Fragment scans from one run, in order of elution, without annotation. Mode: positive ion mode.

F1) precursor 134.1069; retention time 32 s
86.097[380], 87.101[1000], 88.102[42], 132.101[43], 134.107[82]

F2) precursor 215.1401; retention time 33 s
84.960[52], 86.096[67], 88.041[52], 101.060[42], 114.064[40], 116.069[57], 132.102[39], 149.999[76], 153.038[39], 156.101[49], 168.017[37], 169.128[52], 169.973[54], 184.118[39], 185.091[40], 195.901[39], 196.110[42], 215.137[1000]

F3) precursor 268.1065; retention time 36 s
136.062[408], 137.045[1000], 138.042[28], 268.108[103]

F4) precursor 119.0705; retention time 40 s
96.995[606], 119.072[1000]

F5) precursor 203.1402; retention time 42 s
86.097[1000], 87.107[120], 98.063[66], 129.102[68], 140.106[63], 144.067[211], 144.105[110], 156.100[94], 158.118[52], 162.078[56], 167.022[52], 176.081[59], 177.008[49], 181.946[54], 185.083[59], 186.076[117], 190.012[85], 203.140[258]

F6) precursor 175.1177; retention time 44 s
106.990[140], 128.945[101], 129.102[1000], 159.074[101]

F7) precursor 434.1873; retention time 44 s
137.042[156], 140.025[111], 147.115[95], 163.108[86], 189.156[105], 193.037[114], 217.072[89], 235.957[83], 239.103[86], 247.067[79], 265.112[79], 323.028[92], 341.116[83], 402.060[105], 415.479[105], 432.164[105], 432.214[86], 434.183[1000]

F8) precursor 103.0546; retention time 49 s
95.048[78], 103.054[1000]

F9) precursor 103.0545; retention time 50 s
102.047[102], 103.054[1000], 103.131[44]

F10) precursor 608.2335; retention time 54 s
126.056[262], 136.042[156], 138.056[319], 139.057[127], 168.070[301], 182.045[192], 204.084[97], 206.097[97], 214.069[118], 215.090[94], 219.036[103], 277.126[94], 300.047[106], 403.135[1000], 404.137[109], 419.415[109], 492.218[177], 590.216[109]

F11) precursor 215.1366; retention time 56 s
116.071[1000], 117.057[33], 117.074[43], 119.017[25], 120.045[38], 121.073[34], 124.086[28], 147.113[27], 154.122[30], 156.079[34], 158.932[38], 167.090[25], 170.080[26], 171.147[59], 175.068[30], 180.981[26], 188.977[43], 215.138[868]

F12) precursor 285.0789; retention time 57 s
84.083[52], 110.039[75], 121.102[77], 126.050[75], 153.039[1000], 153.131[61], 154.042[87], 174.081[56], 174.964[77], 175.089[80], 178.084[52], 184.094[66], 187.079[52], 187.112[162], 194.133[75], 250.110[68], 265.128[73], 283.093[54]

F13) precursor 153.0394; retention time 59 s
90.949[76], 110.036[150], 113.943[47], 120.084[53], 136.012[100], 137.011[82], 153.041[1000]

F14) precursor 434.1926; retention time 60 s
145.043[62], 169.095[93], 184.025[60], 192.039[54], 210.082[60], 211.045[60], 215.084[60], 240.055[66], 260.139[56], 276.105[56], 300.158[74], 314.995[60], 325.222[64], 334.035[72], 392.185[153], 409.239[60], 431.232[66], 434.189[1000]

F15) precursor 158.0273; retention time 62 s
84.081[203], 95.050[68], 106.993[179], 112.016[47], 116.971[60], 121.017[99], 124.999[268], 125.960[60], 128.067[62], 129.980[60], 134.987[44], 135.948[78], 136.021[96], 143.117[49], 144.964[78], 146.962[94], 158.028[1000]

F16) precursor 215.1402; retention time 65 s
84.082[33], 116.071[1000], 117.074[108], 164.013[25], 183.086[23], 190.989[25], 215.138[909]

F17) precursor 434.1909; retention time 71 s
145.121[38], 146.020[32], 168.136[39], 169.095[98], 182.122[35], 201.068[47], 235.051[56], 240.164[55], 257.199[51], 260.143[34], 323.158[42], 343.167[32], 360.371[34], 392.178[47], 406.199[46], 416.161[38], 417.160[61], 434.189[1000]

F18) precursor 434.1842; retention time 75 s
98.920[29], 169.096[164], 171.162[39], 189.120[61], 201.065[61], 219.975[27], 221.022[29], 249.073[30], 257.192[50], 265.048[26], 325.169[29], 350.218[26], 374.172[29], 388.928[28], 393.175[41], 411.129[26], 432.231[31], 434.188[1000]

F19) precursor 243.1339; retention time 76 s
86.098[515], 102.094[294], 117.048[500], 126.053[338], 127.047[1000], 128.079[265], 131.973[485], 142.046[324], 147.048[382], 156.073[279], 169.008[294], 195.079[338], 197.129[250], 216.068[368], 232.052[382]

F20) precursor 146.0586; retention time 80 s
100.039[97], 104.011[104], 114.052[91], 119.052[63], 122.022[53], 124.014[107], 127.040[85], 127.074[88], 134.059[82], 143.988[97], 146.061[1000]

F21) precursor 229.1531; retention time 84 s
84.083[781], 85.064[343], 111.043[301], 126.092[260], 129.102[507], 135.050[411], 137.065[356], 141.048[343], 141.068[384], 141.960[315], 177.126[343], 183.148[247], 192.002[343], 198.076[370], 201.005[466], 204.966[507], 209.035[452], 229.153[1000]

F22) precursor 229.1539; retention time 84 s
84.084[377], 86.097[453], 119.958[396], 126.096[1000], 128.950[491], 129.101[547], 138.077[585], 148.088[434], 156.075[509], 159.959[321], 163.937[585], 170.015[396], 181.949[377], 183.003[585], 183.113[472], 186.952[415], 187.024[679], 209.088[377]

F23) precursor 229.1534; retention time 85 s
86.101[153], 102.968[167], 123.038[193], 126.089[327], 127.096[207], 129.105[147], 143.122[153], 147.065[240], 180.115[193], 181.950[340], 204.969[200], 204.988[167], 210.023[153], 212.054[153], 212.131[220], 225.087[213], 225.786[193], 229.151[1000]

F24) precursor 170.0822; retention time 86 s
83.051[116], 113.094[72], 114.090[80], 124.075[188], 125.026[76], 138.069[109], 142.094[120], 150.044[98], 156.031[87], 159.056[319], 165.001[91], 168.058[232], 170.080[1000]

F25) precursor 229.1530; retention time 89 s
84.080[40], 115.964[36], 124.077[35], 144.100[45], 147.117[57], 148.097[62], 159.968[38], 164.941[64], 181.946[40], 183.108[43], 187.062[42], 193.090[36], 204.967[82], 210.091[38], 212.069[43], 215.140[43], 227.107[64], 229.154[1000]

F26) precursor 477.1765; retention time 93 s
113.062[80], 128.007[88], 146.013[113], 147.072[140], 155.081[83], 167.069[85], 174.025[103], 225.977[75], 259.078[70], 276.075[394], 279.273[73], 297.001[73], 299.062[100], 365.077[83], 474.286[120], 474.498[75], 475.141[78], 477.175[1000]

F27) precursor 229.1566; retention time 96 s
84.084[815], 86.101[574], 109.066[926], 115.053[593], 136.960[722], 147.115[500], 159.967[741], 161.913[796], 167.000[778], 173.079[519], 177.101[426], 180.980[500], 183.118[963], 186.954[1000], 199.114[537], 200.063[685], 213.063[444], 220.106[556]

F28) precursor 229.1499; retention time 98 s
83.050[81], 84.041[98], 86.097[78], 109.104[111], 125.030[121], 128.954[75], 129.073[65], 132.075[85], 147.114[94], 178.137[55], 183.111[81], 186.973[104], 192.080[68], 195.079[153], 213.088[59], 229.153[1000]

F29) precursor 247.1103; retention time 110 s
84.083[43], 104.052[627], 106.051[47], 114.974[47], 116.071[1000], 117.075[135], 131.113[41], 138.059[53], 143.121[47], 169.094[43], 186.070[51], 188.097[63], 189.122[54], 200.130[51], 218.829[41], 219.024[48], 219.114[60], 247.109[764]

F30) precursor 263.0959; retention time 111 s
100.074[78], 115.021[98], 136.074[86], 150.919[101], 155.059[92], 159.045[78], 163.907[78], 175.118[80], 182.997[83], 189.037[78], 195.057[83], 199.101[135], 219.115[92], 222.076[95], 232.082[101], 241.104[89], 261.126[78], 263.095[1000]

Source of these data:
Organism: Homo sapiens
Mass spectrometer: maXis impact HD
Method: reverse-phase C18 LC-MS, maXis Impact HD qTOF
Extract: 90% ethanol-water
Material: stool (fecal swab)
Data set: American Gut Phase 1 - Metabolomics
